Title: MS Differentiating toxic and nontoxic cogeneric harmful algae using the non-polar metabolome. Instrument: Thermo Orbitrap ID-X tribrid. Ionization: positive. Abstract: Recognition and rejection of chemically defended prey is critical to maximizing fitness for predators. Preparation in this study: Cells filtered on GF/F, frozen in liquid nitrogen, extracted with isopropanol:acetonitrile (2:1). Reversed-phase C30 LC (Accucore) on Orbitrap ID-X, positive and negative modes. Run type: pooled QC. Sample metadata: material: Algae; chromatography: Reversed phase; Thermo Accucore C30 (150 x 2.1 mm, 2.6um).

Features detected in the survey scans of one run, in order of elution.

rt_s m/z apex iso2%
453 890.781 4.4e6 -
453 928.739 4.4e6 -
453 947.710 3.0e6 -
453 934.844 1.5e6 -
453 1791.443 1.3e6 -
453 1815.444 1.1e6 -
453 173.448 1.0e6 -
453 1771.387 9.8e5 -
453 1044.801 9.6e5 -
453 974.875 9.5e5 -
453 1290.406 6.2e5 -
453 1821.402 5.8e5 -
453 1026.849 3.4e6 -
453 864.766 3.3e6 -
453 970.786 1.9e6 -
453 1842.463 1.9e6 31
453 1765.428 1.7e6 90
453 989.682 5.5e5 -
454 1451.402 2.4e6 25
454 1470.077 1.8e6 44
454 980.770 1.8e6 -
454 1715.412 1.4e6 -
454 1045.805 1.3e6 -
454 1871.484 1.1e6 88
454 1563.351 1.1e6 56
454 1745.372 8.2e5 -
454 1494.470 7.1e5 -
454 1641.389 6.8e5 -
454 896.792 6.7e5 -
454 1475.200 6.0e5 -
454 1501.215 5.9e5 -
454 1465.419 5.7e5 -
454 795.648 4.6e6 16
454 818.724 3.3e6 18
454 848.733 1.0e6 -
454 931.758 8.5e5 -
454 1714.401 8.1e5 -
455 898.786 3.6e6 -
455 1613.366 3.5e6 66
455 1689.397 2.2e6 65
455 1739.412 1.7e6 83
455 896.770 1.5e6 -
455 846.755 1.1e6 -
455 1587.351 9.6e5 77
455 1694.352 8.6e5 98
455 495.441 8.0e5 -
456 868.739 4.7e6 21
456 1663.381 4.3e6 57
456 904.739 2.3e6 25
456 1637.366 1.9e6 101
456 1668.337 1.8e6 56
456 819.648 1.7e6 -
456 828.708 1.6e6 -
456 1618.321 1.6e6 51
456 898.750 1.2e6 -
456 1875.481 8.9e5 -
456 1744.369 7.0e5 -
456 913.651 6.0e5 -
456 882.755 5.5e5 -
456 938.781 5.5e5 -
456 954.755 1.8e6 -
456 802.692 1.7e6 18
456 861.637 7.6e5 -
456 812.734 7.0e5 -
456 1720.367 5.8e5 86
457 1433.153 2.5e6 63
457 726.661 1.1e6 -
457 1407.138 9.8e5 53
457 832.697 8.9e5 -
457 900.744 2.1e6 17
457 1459.169 1.6e6 41
457 752.677 1.3e6 -
457 995.787 1.2e6 -
457 1520.093 9.0e5 -
457 866.779 8.6e5 -
458 1672.177 5.6e5 -
458 736.718 2.1e6 -
458 823.823 1.5e6 15
458 1792.447 1.1e6 -
458 837.839 1.1e6 -
458 949.804 7.9e5 -
459 920.771 2.5e6 -
459 921.774 2.4e6 -
459 1868.479 2.0e6 -
459 1817.460 2.0e6 -
459 1893.491 2.0e6 71
459 1767.442 1.6e6 -
459 1822.415 6.4e5 92
459 996.802 2.3e6 -
459 1489.216 1.6e6 38
459 1516.235 1.5e6 14
459 1843.475 1.5e6 76
459 972.783 1.4e6 -
459 1458.077 1.4e6 39
459 1455.032 1.3e6 -
459 1867.475 1.0e6 -
459 1515.231 8.9e5 -
459 1946.502 8.4e5 85
459 1025.837 7.0e5 -
459 1024.833 6.6e5 -
459 1873.434 5.7e5 -
460 1070.817 4.5e6 41
460 1120.833 3.0e6 40
460 1496.093 1.2e6 56
460 1020.801 1.0e6 -
460 930.755 9.5e5 -
460 879.727 9.2e5 -
460 772.649 8.4e5 -
460 458.420 6.1e5 -
460 1849.435 5.6e5 -
461 1525.421 1.5e6 27
461 1742.431 1.1e6 -
461 1484.093 7.8e5 56
461 1364.424 6.5e5 79
461 1540.437 6.4e5 88
461 1697.371 6.3e5 -
461 910.807 6.0e5 -
461 1132.854 1.4e6 -
461 778.692 1.3e6 -
461 1772.398 8.6e5 77
461 1568.489 6.8e5 -
462 821.663 4.5e6 18
462 847.679 3.7e6 17
462 1572.124 2.7e6 60
462 845.733 2.5e6 -
462 854.723 2.5e6 -
462 1647.356 7.1e5 -
462 1473.184 5.6e5 -
462 1433.015 4.4e6 51
462 1641.397 1.6e6 -
462 890.781 1.0e6 -
462 1038.885 1.0e6 -
462 1615.381 8.8e5 63
462 1546.108 7.9e5 57
462 788.749 7.8e5 -
462 1697.053 5.9e5 107
463 880.739 1.6e6 -
463 1723.387 7.5e5 -
463 1459.030 7.0e5 -
463 940.824 3.0e6 -
463 896.770 2.4e6 -
463 1743.443 1.8e6 76
463 954.840 1.8e6 -
463 767.695 1.7e6 -
463 1717.428 1.6e6 -
463 1793.457 1.4e6 -
463 752.692 1.1e6 -
463 950.729 8.3e5 -
463 1775.417 6.8e5 -
464 1028.864 4.2e6 28
464 974.817 2.1e6 -
464 1667.412 1.3e6 63
464 925.805 9.2e5 -
464 940.797 8.1e5 -
464 960.802 7.1e5 -
464 824.734 6.9e5 -
464 798.718 6.7e5 -
464 1769.458 3.3e6 84
464 902.760 2.1e6 27
464 959.782 9.6e5 -
464 573.488 6.9e5 -
464 957.774 5.8e5 -
465 1895.506 4.4e6 101
465 1845.490 3.5e6 68
465 1642.401 1.5e6 -
465 998.798 1.3e6 -
465 896.761 1.1e6 -
465 1825.434 9.4e5 -
465 1925.465 8.3e5 -
465 1009.796 8.0e5 -
465 1945.522 3.9e6 94
465 947.789 3.2e6 -
465 824.770 2.9e6 -
465 1024.833 2.8e6 -
465 999.741 2.6e6 29
465 991.843 2.4e6 -
465 1135.873 2.4e6 -
465 1022.817 2.1e6 -
465 975.820 1.4e6 -
465 173.448 1.3e6 -
465 881.742 1.1e6 -
465 894.812 9.7e5 -
465 1692.417 9.6e5 -
465 769.712 8.7e5 -
465 623.503 8.6e5 -
465 1111.873 6.0e5 -
465 682.614 6.0e5 -
465 495.441 5.8e5 -
465 1146.848 5.7e5 -
466 173.449 1.6e6 -
466 850.786 1.4e6 -
466 1875.449 1.2e6 -
466 745.632 1.0e6 -
466 771.648 1.0e6 -
466 956.771 9.4e5 -
466 1000.833 8.6e5 -
466 1972.540 8.5e5 -
466 1010.817 8.3e5 -
466 1446.077 8.1e5 -
466 1050.849 7.9e5 -
466 1818.464 6.4e5 -
466 856.731 5.7e5 -
467 836.770 2.9e6 21
467 1591.381 5.7e5 -
467 1134.869 2.6e6 -
467 986.817 1.3e6 -
467 955.843 7.6e5 -
467 1435.158 7.2e5 -
467 698.666 7.1e5 -
467 1826.437 6.4e5 -
468 1472.093 4.7e6 53
468 821.742 8.9e5 -
468 1447.081 6.5e5 -
468 871.749 4.4e6 -
468 1498.108 1.6e6 64
468 1698.384 9.3e5 -
468 848.770 7.2e5 -
468 1646.506 7.2e5 -
468 493.408 6.9e5 -
468 1775.418 5.5e5 -
469 926.817 4.5e6 33
469 896.770 3.1e6 -
469 874.698 3.1e6 -
469 1601.439 1.9e6 61
469 1693.425 1.2e6 -
469 1599.440 1.2e6 -
469 1644.417 9.4e5 -
469 1617.398 6.7e5 -
469 1642.507 5.8e5 -
469 797.663 3.9e6 14
469 847.679 3.6e6 13
469 820.739 1.9e6 -
469 1160.885 1.6e6 -
469 804.708 1.4e6 26
469 1648.368 9.3e5 -
469 1090.880 9.2e5 -
469 1104.896 6.9e5 -
470 1046.817 9.3e5 -
470 928.776 1.8e6 21
470 492.405 1.7e6 -
471 904.775 4.5e6 18
471 478.389 3.8e6 -
471 946.786 2.3e6 -
471 856.739 1.7e6 -
471 1161.889 1.4e6 -
471 1025.757 1.0e6 -
471 458.420 5.8e5 -
471 1487.200 5.7e5 -
472 906.755 2.6e6 -
472 1148.864 2.4e6 41
472 932.770 2.0e6 20
472 975.741 1.3e6 31
472 866.781 1.2e6 -
472 925.726 1.1e6 31
472 830.724 8.9e5 -
472 1587.165 6.5e5 -
472 1461.185 5.6e5 -
472 974.854 5.5e5 -
472 880.718 1.3e6 -
472 992.857 5.7e5 -
473 849.694 3.5e6 -
473 1040.864 2.0e6 35
473 1136.885 1.8e6 -
473 946.776 1.6e6 -
473 1055.883 1.3e6 -
473 1072.833 9.9e5 -
473 874.777 6.8e5 -
473 824.682 2.0e6 -
473 892.797 1.6e6 -
473 876.765 9.9e5 -
473 1651.386 7.2e5 -
474 951.821 1.7e6 -
474 1700.399 1.6e6 98
474 874.786 1.3e6 -
474 1676.393 1.2e6 -
474 900.801 1.1e6 -
474 1822.494 1.0e6 -
474 573.488 6.7e5 -
474 886.786 6.3e5 -
474 937.806 6.2e5 -
474 1619.413 4.2e6 78
474 1643.413 1.7e6 -
474 1137.889 1.5e6 -
474 926.781 1.3e6 -
474 1726.411 1.2e6 64
474 545.457 9.6e5 -
474 1847.506 9.0e5 87
474 1796.478 8.2e5 -
474 909.765 7.3e5 -
474 1624.369 6.3e5 -
475 549.488 1.7e6 -
475 1112.885 8.7e5 -
475 1724.399 7.2e5 -
475 823.679 4.0e6 -
475 950.817 2.5e6 -
475 1694.431 2.2e6 -
475 924.801 1.7e6 -
475 1674.384 1.4e6 -
475 1776.431 1.4e6 103
475 1693.428 1.3e6 -
475 1475.200 1.2e6 -
475 1486.108 1.0e6 -
475 595.472 8.0e5 -
475 936.802 7.9e5 -
476 173.449 2.1e6 -
476 1750.415 1.8e6 96
476 780.708 1.8e6 -
476 523.472 1.5e6 -
476 935.781 1.3e6 -
476 1501.216 1.0e6 -
476 1512.462 8.1e5 -
476 910.786 7.0e5 -
477 1725.403 1.7e6 -
477 1600.177 1.4e6 -
477 857.743 9.9e5 -
477 1750.481 9.2e5 -
477 825.685 6.7e5 -
477 915.684 5.7e5 -
478 1797.491 2.4e6 86
478 754.692 1.2e6 -
478 1574.161 7.3e5 -
478 1719.526 6.8e5 -
478 1017.867 3.1e6 -
478 1174.880 2.4e6 42
478 877.870 1.9e6 -
478 790.765 1.8e6 25
478 764.749 1.7e6 -
478 1674.458 1.6e6 87
478 766.650 1.6e6 -
478 927.821 1.3e6 -
478 851.854 1.2e6 -
478 1803.449 1.1e6 -
478 891.886 1.1e6 -
478 536.438 9.3e5 -
478 1476.203 7.1e5 -
478 1802.448 6.4e5 -
479 1016.864 2.6e6 -
479 1030.880 1.9e6 29
479 951.741 1.8e6 -
479 898.787 1.6e6 -
479 949.795 1.5e6 -
479 943.843 8.4e5 -
479 974.812 7.1e5 -
479 941.699 7.0e5 -
479 1098.849 6.8e5 -
479 1000.869 6.7e5 -
479 1823.507 1.7e6 -
479 865.870 9.8e5 -
479 1851.528 7.8e5 -
479 1849.521 6.0e5 -
479 1828.461 5.5e5 71
479 1779.449 5.5e5 -
480 1040.864 1.5e6 -
480 976.833 9.0e5 -
480 944.770 4.5e6 -
480 1162.901 2.5e6 -
480 1186.901 1.8e6 -
480 806.724 1.2e6 -
480 975.741 1.2e6 -
480 932.770 1.2e6 -
480 1054.880 1.1e6 -
480 1007.874 6.8e5 -
481 902.760 6.2e5 -
481 901.726 2.8e6 24
481 1139.904 1.3e6 -
482 980.864 3.7e6 31
482 1189.920 2.0e6 -
482 925.805 1.1e6 -
482 1702.415 8.7e5 63
482 1728.430 7.5e5 75
482 1754.443 6.3e5 -
483 849.694 4.2e6 16
483 899.780 2.6e6 -
483 1048.833 2.3e6 -
483 883.758 1.7e6 -
483 934.786 1.5e6 -
483 1500.124 1.2e6 -
483 458.420 6.3e5 -
483 972.802 3.4e6 -
483 1697.460 1.9e6 -
483 1601.180 1.6e6 21
483 1138.901 1.5e6 -
484 908.770 3.7e6 -
484 990.885 7.6e5 42
484 1586.481 6.0e5 -
484 1647.444 2.3e6 81
484 858.755 1.5e6 17
484 852.765 1.5e6 -
484 1040.901 1.2e6 -
484 976.869 1.1e6 -
484 1652.399 8.7e5 66
484 1626.384 7.9e5 -
484 707.634 7.8e5 -
484 961.762 7.7e5 -
484 984.838 6.5e5 -
484 1763.493 6.0e5 -
484 1684.484 6.0e5 -
485 1621.429 2.7e6 -
485 1188.917 2.6e6 -
485 1026.885 2.3e6 25
